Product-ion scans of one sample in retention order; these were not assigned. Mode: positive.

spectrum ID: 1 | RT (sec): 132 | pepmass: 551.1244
  Peak m/z     Height
   135.043          7
   145.030          6
   163.040        100
   164.043         11
   249.029          5
   273.025          7
   387.060          5
   393.049          5
   405.070          6
   411.059         17
   429.069         19
   430.073          5
//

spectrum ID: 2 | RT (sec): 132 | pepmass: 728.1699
  Peak m/z     Height
   163.040         27
   374.078          5
   377.085        100
   378.089         13
//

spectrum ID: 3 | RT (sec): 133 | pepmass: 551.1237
  Peak m/z     Height
   135.045          6
   145.029          4
   163.039        100
   164.042          8
   231.017          5
   273.030          7
   393.048          4
   405.074          6
   411.061         14
   429.073         20
//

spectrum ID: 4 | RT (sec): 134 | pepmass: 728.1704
  Peak m/z     Height
   163.040         27
   164.043          5
   374.078          5
   377.085        100
   378.089         14
//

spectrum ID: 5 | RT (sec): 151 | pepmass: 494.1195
  Peak m/z     Height
   167.072         10
   181.050        100
   182.053          9
   203.032         27
   229.067          4
   317.087         90
   318.091          5
//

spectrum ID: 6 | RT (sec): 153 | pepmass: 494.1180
  Peak m/z     Height
   158.992          4
   167.069          6
   181.050        100
   182.055          5
   203.032         24
   205.048          5
   229.069          7
   273.032          6
   317.037          6
   317.084         84
   318.090          7
//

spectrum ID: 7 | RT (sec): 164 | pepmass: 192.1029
  Peak m/z     Height
   106.066          7
   107.050          4
   107.074          9
   108.081         16
   117.054          3
   134.060         26
   135.040          3
   135.062          3
   149.084         23
   150.091         61
   174.096          7
   181.074          6
   192.104        100
//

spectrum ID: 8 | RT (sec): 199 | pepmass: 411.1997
  Peak m/z     Height
   409.185         33
   411.199        100
//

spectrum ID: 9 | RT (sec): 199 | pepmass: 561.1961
  Peak m/z     Height
   163.039          8
   202.059          5
   351.106          4
   365.119         11
   399.144         14
   400.146          6
   559.195          2
   559.239          3
   561.194        100
//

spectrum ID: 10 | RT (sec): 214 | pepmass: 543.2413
  Peak m/z     Height
   335.095          5
   541.225        100
   543.240         37
//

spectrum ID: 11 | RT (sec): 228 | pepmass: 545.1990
  Peak m/z     Height
   133.049          5
   289.058          7
   383.148          8
   499.260          5
   542.228          5
   543.186         27
   543.240         41
   545.199        100
//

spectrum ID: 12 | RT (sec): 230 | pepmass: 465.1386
  Peak m/z     Height
    85.030          8
    99.045          5
   127.040         17
   129.069         15
   131.049         24
   145.052          6
   147.030          4
   157.065         36
   159.028         12
   159.043         11
   163.039          5
   175.071          5
   199.076          7
   215.034          5
   217.086        100
   218.091         18
   303.050         19
   304.053          4
   423.157          5
   463.217          4
   465.139         11
//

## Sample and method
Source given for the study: food metagenome
MS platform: maXis
Food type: Curry_plant
Material: curry plant
Extract: ethanol
Setting: food
Method: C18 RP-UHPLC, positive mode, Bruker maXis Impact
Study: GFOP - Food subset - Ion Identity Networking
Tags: GFOP, Food, FoodOmics, untargeted metabolomics
Repository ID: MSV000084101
